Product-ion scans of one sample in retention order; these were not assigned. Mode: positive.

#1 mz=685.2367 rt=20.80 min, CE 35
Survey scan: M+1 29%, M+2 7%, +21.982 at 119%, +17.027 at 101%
above 30% of base peak: 465.1006

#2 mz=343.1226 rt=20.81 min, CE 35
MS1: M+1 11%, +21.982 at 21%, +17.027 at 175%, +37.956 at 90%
above 30% of base peak: 324.8918
10-30%: 163.0644 338.0652
below 10%: 157.1284 161.1901 281.1774 288.1050 307.3129 308.2379

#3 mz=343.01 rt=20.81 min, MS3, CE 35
above 30% of base peak: 324.8241
below 10%: 144.7575

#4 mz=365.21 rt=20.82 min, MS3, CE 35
above 30% of base peak: 305.1453 347.1759
below 10%: 202.9518 257.1412 347.7777

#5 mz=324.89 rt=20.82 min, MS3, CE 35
above 30% of base peak: 241.2282 296.7449

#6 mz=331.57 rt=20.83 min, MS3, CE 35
above 30% of base peak: 316.3528

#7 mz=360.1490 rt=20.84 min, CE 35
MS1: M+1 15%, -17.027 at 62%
above 30% of base peak: 342.9814
10-30%: 324.9543
below 10%: 289.0048 306.7791 342.2678

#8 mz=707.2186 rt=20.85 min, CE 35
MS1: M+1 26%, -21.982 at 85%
above 30% of base peak: 365.1366
below 10%: 426.9735

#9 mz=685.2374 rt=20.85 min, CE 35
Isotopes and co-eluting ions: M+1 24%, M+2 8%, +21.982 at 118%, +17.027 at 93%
above 30% of base peak: 343.2111 428.2586 595.4346 666.7956
10-30%: 638.6507 656.8373

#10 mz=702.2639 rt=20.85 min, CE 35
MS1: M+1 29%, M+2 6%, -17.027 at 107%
above 30% of base peak: 589.9636 612.1856 644.4100

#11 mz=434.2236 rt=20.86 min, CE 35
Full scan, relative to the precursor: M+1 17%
above 30% of base peak: 234.1876 416.2057
below 10%: 147.0475 199.0230 216.0447 217.0331 288.3061 401.4253

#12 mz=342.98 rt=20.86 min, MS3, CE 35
above 30% of base peak: 324.9241

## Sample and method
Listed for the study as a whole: food metagenome, blank sample
Acquired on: LTQ-FT (Thermo Fisher Scientific)
Run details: organism: food metagenome; food: Yogurt
Study: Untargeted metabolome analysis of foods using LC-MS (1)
